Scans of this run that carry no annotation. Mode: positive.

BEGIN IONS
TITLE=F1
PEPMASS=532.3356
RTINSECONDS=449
102.0926 107
222.0434 21
311.2987 999
312.3012 248
313.3044 22
408.3508 70
409.3549 25
532.3355 388
END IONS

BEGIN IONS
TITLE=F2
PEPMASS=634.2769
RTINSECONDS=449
142.9388 32
184.0752 203
185.0773 28
204.0323 152
226.9530 23
311.2415 27
311.2987 999
312.3026 199
313.3061 21
359.2489 23
368.3573 155
369.3610 44
408.3507 26
504.2769 37
510.2920 440
511.2928 113
634.2759 406
END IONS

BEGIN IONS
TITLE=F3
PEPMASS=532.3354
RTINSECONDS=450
102.0926 124
222.0429 21
311.2986 999
312.3021 227
313.3043 25
408.3493 71
532.3356 345
END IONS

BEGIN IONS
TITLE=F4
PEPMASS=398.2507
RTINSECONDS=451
125.0000 27
184.0768 53
264.2708 17
312.3063 25
331.2155 20
337.2099 29
339.2216 24
352.3614 53
353.3662 21
396.2349 32
398.2513 999
END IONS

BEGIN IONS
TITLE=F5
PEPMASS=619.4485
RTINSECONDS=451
184.0747 49
234.0472 8
267.9391 5
269.9384 6
289.9475 13
290.9393 5
311.3006 22
312.3014 8
331.9566 11
353.9615 8
393.9731 16
395.9754 9
413.9825 14
415.9763 17
439.3652 6
455.9921 23
475.9973 16
477.9943 39
478.9840 5
532.3373 9
534.2864 6
540.0132 97
540.3019 72
541.0134 10
541.3085 17
558.0269 41
616.1909 11
619.4483 999
END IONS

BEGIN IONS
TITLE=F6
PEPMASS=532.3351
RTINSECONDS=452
102.0924 118
311.2986 999
312.3018 228
313.3049 23
408.3508 70
532.3365 283
END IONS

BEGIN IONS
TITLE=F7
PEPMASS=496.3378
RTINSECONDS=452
114.0923 34
132.1035 599
133.1052 34
150.1143 466
151.1175 31
184.0751 24
212.0617 709
213.0648 59
214.0607 27
230.0722 999
231.0747 79
232.0679 36
311.2987 483
312.3023 122
416.3794 98
417.3836 38
496.3350 48
END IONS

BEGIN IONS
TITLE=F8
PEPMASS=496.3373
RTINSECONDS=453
114.0938 35
132.1034 587
133.1084 36
140.0702 48
150.1141 400
151.1165 25
184.0749 34
212.0616 738
213.0641 104
214.0560 47
230.0723 999
231.0752 71
232.0683 50
311.2981 422
312.3019 126
416.3781 89
417.3855 47
496.3364 55
END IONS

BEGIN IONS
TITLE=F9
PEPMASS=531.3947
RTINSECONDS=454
102.0928 34
142.0854 15
184.0732 12
206.0751 10
311.2988 215
312.3008 47
408.3524 21
409.3511 6
531.3951 999
END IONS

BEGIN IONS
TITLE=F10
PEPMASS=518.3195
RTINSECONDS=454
132.1034 156
140.0677 23
184.0752 52
311.2985 130
312.3067 32
398.3646 30
438.3620 999
439.3644 221
440.3687 59
END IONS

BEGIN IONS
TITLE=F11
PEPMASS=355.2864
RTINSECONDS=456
125.0037 47
184.0748 264
185.0808 33
264.2721 84
265.2795 46
303.1882 31
317.1778 32
335.1953 33
355.2868 999
END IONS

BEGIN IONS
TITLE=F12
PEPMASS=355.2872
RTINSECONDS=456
86.0978 72
124.9997 55
184.0762 341
185.0751 35
264.2715 91
265.2732 71
303.1856 60
317.1790 38
335.1913 77
355.2860 999
END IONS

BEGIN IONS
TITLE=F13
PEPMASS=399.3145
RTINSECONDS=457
125.0008 28
131.0851 34
145.1030 38
175.0162 57
184.0754 107
225.1300 19
231.0818 26
256.0049 28
258.0055 19
311.3019 71
312.3020 17
337.2048 28
351.2732 29
379.3008 17
399.3142 999
END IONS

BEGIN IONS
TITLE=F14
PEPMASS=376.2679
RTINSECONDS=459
86.0617 93
117.0717 72
119.0865 664
120.0888 81
131.0845 50
133.1038 98
145.1030 999
159.1188 395
160.1218 59
173.1319 48
187.1484 68
190.1244 50
202.1274 47
204.1773 61
205.1773 60
230.1554 62
374.3110 265
END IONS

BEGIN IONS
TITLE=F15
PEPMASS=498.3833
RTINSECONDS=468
104.1068 70
162.9483 73
180.9612 76
184.0748 319
198.9691 181
216.9792 155
240.0343 110
248.1492 61
253.1522 65
258.0447 217
261.1546 106
264.2728 392
265.2745 121
362.2656 559
362.7665 199
363.2640 60
371.2677 999
371.7699 486
372.2733 149
380.2744 368
380.7793 291
385.1556 58
389.2794 60
418.2100 81
436.2289 71
441.2242 456
442.2192 109
495.2865 75
END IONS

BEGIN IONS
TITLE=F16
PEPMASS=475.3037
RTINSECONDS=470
147.1132 33
175.0196 26
184.0762 94
251.0493 936
252.0560 126
253.0566 27
307.1133 963
308.1147 165
309.1171 29
326.1297 26
363.1765 999
364.1791 219
365.1822 34
419.2391 83
420.2468 67
END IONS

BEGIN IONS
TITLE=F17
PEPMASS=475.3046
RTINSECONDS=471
147.1202 28
175.0160 27
184.0733 41
251.0491 999
252.0514 144
253.0566 42
269.0630 24
307.1124 874
308.1163 194
363.1295 60
363.1777 889
364.1805 234
419.2406 89
420.2502 29
END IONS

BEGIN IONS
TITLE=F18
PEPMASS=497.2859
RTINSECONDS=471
104.1070 54
184.0708 116
185.0801 43
216.9812 62
258.0471 78
264.2708 68
322.3466 78
362.2628 97
362.7664 77
371.2721 244
371.7675 89
380.2778 77
380.7737 78
436.2087 39
441.2180 148
442.2245 80
497.2866 999
END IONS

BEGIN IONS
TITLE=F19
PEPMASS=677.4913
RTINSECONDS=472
86.0986 33
184.0752 655
185.0827 41
677.4897 999
END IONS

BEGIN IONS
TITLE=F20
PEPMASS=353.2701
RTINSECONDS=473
86.0962 111
125.0001 166
184.0751 999
185.0795 35
256.2678 44
264.2714 617
265.2733 192
END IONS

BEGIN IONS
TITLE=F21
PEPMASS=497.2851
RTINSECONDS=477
184.0753 110
441.2243 245
442.2235 73
497.2874 999
END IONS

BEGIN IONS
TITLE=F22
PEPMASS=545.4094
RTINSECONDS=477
184.0759 43
441.2121 41
497.2848 212
498.2893 105
542.3140 34
543.3197 30
545.4075 999
END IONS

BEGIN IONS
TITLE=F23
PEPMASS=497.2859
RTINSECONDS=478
133.0880 33
184.0764 68
441.2222 178
442.2248 57
497.2864 999
END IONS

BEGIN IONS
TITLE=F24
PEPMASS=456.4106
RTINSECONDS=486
71.0894 30
85.0293 602
144.1034 86
184.0740 37
339.3291 53
397.3316 98
398.3412 77
456.4101 999
END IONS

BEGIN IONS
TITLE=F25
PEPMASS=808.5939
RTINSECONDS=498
86.0976 41
146.9832 323
164.9934 27
184.0753 999
185.0784 47
603.5416 60
605.5577 26
621.4929 28
622.4963 43
623.5070 68
624.5092 34
625.5240 123
626.5283 51
627.5384 45
629.4844 100
630.4868 24
746.4928 45
747.5007 81
748.5030 34
749.4540 24
749.5184 150
750.5232 71
751.5310 50
753.4777 119
754.4814 31
805.5656 76
806.5782 151
808.5924 272
END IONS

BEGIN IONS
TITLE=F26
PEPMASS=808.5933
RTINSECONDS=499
86.0978 95
146.9830 759
164.9944 56
184.0750 999
185.0786 50
601.5249 49
603.5441 125
604.5464 57
621.4937 62
622.4954 112
623.5072 141
624.5115 51
625.5245 298
626.5278 127
627.5381 79
629.4839 231
630.4866 70
746.4910 109
747.4999 147
748.5060 60
749.5190 316
750.5215 163
751.5322 94
753.4771 201
754.4803 65
805.5653 154
806.5742 241
808.5928 498
END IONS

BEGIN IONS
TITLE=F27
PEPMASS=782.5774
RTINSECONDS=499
86.0978 28
146.9829 191
184.0751 999
185.0784 49
575.5131 24
577.5265 38
597.4908 45
598.4950 23
599.5087 64
600.5119 27
721.4868 49
722.4879 26
723.5024 82
724.5072 33
779.5499 23
780.5612 74
782.5779 150
END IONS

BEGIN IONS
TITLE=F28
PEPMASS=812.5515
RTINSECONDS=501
86.0974 42
146.9833 199
184.0749 999
185.0778 62
604.5434 25
625.5227 41
626.5305 46
627.5377 41
629.4833 262
630.4855 113
631.4923 25
633.5292 24
749.5208 27
750.5239 51
751.5306 45
753.4777 205
754.4802 111
755.4842 30
757.5227 68
758.5249 24
808.5953 34
809.5967 82
810.6078 108
812.5518 224
END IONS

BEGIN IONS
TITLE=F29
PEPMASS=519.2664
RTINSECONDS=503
184.0742 70
363.1790 62
371.2668 98
516.4021 218
519.2675 999
END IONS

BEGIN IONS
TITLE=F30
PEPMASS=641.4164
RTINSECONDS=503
134.0600 20
283.2657 14
339.3298 16
371.2643 15
638.3625 12
638.4001 12
639.4021 166
641.4161 999
END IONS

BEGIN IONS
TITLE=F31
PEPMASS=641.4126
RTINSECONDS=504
184.0751 19
283.2662 16
556.3571 14
560.3623 14
638.3931 16
638.4341 15
639.4001 262
641.4153 999
END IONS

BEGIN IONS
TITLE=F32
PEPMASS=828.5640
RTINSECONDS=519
86.0977 41
146.9828 209
184.0751 999
185.0779 50
305.9819 25
623.5124 61
624.5154 27
645.4936 277
646.4972 153
647.4978 33
649.5226 49
769.4900 264
770.4909 128
771.4997 34
773.5239 35
826.6001 32
828.5606 319
END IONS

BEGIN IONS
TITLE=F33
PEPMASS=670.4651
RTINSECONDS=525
283.2685 23
311.2970 22
506.3426 19
668.4126 30
670.4638 999
END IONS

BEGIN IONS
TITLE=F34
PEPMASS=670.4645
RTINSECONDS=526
184.0743 31
283.2654 31
311.3001 28
505.3464 19
667.4346 48
668.4375 19
670.4648 999
END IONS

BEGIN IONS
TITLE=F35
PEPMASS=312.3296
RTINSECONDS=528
88.0768 194
312.3298 999
END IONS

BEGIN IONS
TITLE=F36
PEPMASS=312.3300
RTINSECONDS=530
88.0782 184
184.8868 45
312.3291 999
END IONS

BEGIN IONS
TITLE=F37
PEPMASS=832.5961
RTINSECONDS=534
86.0983 37
146.9832 140
184.0750 999
185.0789 60
645.4927 36
646.4977 57
647.5048 51
649.5229 59
650.5276 29
651.5364 26
653.4860 21
769.4856 23
770.4911 56
771.5002 45
773.5167 46
774.5206 26
775.5299 22
777.4816 26
829.5635 65
830.5733 78
832.5929 157
END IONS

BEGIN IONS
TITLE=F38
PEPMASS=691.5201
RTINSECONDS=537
117.0896 24
184.0733 121
353.2363 26
409.2620 30
437.2133 22
447.3003 21
505.3371 30
621.4205 20
688.4926 80
689.5031 194
689.8043 21
691.5195 999
END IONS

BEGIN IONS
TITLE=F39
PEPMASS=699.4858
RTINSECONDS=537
157.1216 19
184.0751 630
313.2782 19
339.2895 56
340.2963 23
364.2643 24
389.2590 25
447.2932 20
505.3369 20
561.5305 25
621.4238 19
696.4562 19
697.4762 21
699.4859 999
END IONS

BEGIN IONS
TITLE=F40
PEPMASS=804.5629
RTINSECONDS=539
86.0979 28
146.9829 149
184.0747 999
185.0783 49
599.5105 27
621.4917 135
622.4970 59
623.5029 22
625.5234 36
745.4875 108
746.4948 49
747.4899 21
749.5187 30
804.5606 160
END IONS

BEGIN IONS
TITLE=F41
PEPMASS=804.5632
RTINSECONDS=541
86.0981 50
146.9830 235
184.0750 999
185.0782 49
313.2775 28
599.5105 59
600.5123 30
621.4924 338
622.4960 146
623.5002 31
625.5219 22
745.4877 257
746.4895 118
747.4960 37
749.5201 23
804.5615 350
END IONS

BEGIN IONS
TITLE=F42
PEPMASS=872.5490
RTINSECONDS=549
86.0981 39
146.9833 181
184.0750 267
185.0794 26
489.2481 26
599.5082 72
600.5129 25
621.4949 326
622.4933 109
623.5002 32
687.4985 29
689.5190 33
745.3658 24
745.4861 377
746.4904 180
747.4930 48
804.4524 32
804.5614 999
805.5646 507
806.5668 124
807.5718 28
811.4908 29
812.4957 29
868.6017 24
869.1107 20
869.5427 20
870.5819 47
END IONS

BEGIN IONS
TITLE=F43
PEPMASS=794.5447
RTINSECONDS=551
86.0982 62
146.9832 140
184.0750 999
185.0782 60
587.5457 30
599.5106 21
611.4751 97
612.4794 30
613.4885 24
621.4946 51
651.5396 104
652.5474 68
655.5771 24
728.5333 32
733.5201 105
734.5308 40
735.4725 71
735.5261 30
736.4760 34
737.4834 25
745.4839 36
780.5608 23
782.5776 29
792.5968 117
794.5397 45
END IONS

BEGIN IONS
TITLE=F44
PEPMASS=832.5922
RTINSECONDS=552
86.0979 149
146.9831 848
164.9939 57
184.0751 825
185.0785 63
203.1809 25
339.2922 47
341.3067 40
489.2451 62
625.5257 123
626.5295 64
627.5411 134
628.5458 53
629.5583 26
647.5082 578
648.5144 258
649.5239 691
650.5295 273
651.5334 113
771.5049 461
772.5041 239
773.5192 572
774.5232 285
775.5283 96
776.5355 37
804.5693 26
830.5759 664
832.5933 999
END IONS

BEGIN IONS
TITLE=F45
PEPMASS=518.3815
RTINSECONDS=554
249.0695 34
305.1328 239
306.1390 43
361.1964 999
362.1995 224
363.1985 28
417.2586 530
418.2617 148
451.3819 33
473.3223 240
474.3240 103
END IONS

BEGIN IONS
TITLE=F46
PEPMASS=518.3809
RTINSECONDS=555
184.0742 46
249.0696 73
305.1343 223
361.1964 999
362.2007 253
363.2093 47
417.2584 546
418.2595 85
473.3196 237
474.3298 50
END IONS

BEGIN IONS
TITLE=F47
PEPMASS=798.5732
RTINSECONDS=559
86.0977 36
146.9825 209
184.0750 999
185.0773 60
313.2804 23
599.5114 64
612.4786 26
613.4908 24
615.5024 28
621.4923 272
655.5786 26
728.5319 26
736.4728 29
737.5134 26
745.4860 158
780.5602 45
782.5756 28
795.6171 26
796.5826 31
798.5743 51
END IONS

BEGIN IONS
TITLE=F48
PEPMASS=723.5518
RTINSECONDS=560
146.9829 474
164.0098 55
184.0749 999
185.0781 60
279.2732 65
337.2777 139
339.2930 105
361.2763 160
362.2801 50
364.2691 59
518.5047 46
523.4821 153
540.4819 377
541.4853 183
542.4960 109
544.5037 60
545.4587 185
585.5322 52
664.4779 473
665.4272 60
665.4837 174
666.4852 112
668.5031 91
669.4534 195
681.4907 49
698.8269 47
720.5894 68
723.5475 243
END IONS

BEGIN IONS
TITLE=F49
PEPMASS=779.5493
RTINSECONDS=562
86.0980 20
146.9829 114
184.0748 999
185.0780 40
577.5263 32
599.5077 65
723.5017 71
END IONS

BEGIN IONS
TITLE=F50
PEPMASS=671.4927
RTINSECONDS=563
184.0792 42
283.2672 28
311.2972 57
312.3011 29
335.2245 84
336.2303 30
391.2492 38
668.7800 227
669.1205 233
669.4564 143
669.7927 45
671.4913 999
END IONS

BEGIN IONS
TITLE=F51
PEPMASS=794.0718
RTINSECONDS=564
86.0981 45
125.0009 29
146.9834 217
184.0746 999
185.0788 69
587.5417 28
599.5056 41
609.5271 44
611.4765 35
621.4912 50
647.5077 26
651.5418 101
652.5465 31
655.5769 26
723.4957 32
733.5236 104
734.5278 50
735.4695 57
735.5407 39
736.4803 29
736.5436 27
737.5148 25
745.4840 42
754.5435 31
780.5479 25
782.5722 78
783.5808 30
790.6025 25
END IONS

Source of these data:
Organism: Mus musculus
Instrument: impact
Study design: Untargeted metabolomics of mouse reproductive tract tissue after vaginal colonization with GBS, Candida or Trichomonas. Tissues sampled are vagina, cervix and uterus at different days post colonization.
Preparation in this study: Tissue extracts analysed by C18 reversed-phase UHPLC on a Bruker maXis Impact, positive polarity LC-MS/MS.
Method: C18 RP-UHPLC positive maXis Impact
Treatment: Candida colonization
Material: uterus
Tags: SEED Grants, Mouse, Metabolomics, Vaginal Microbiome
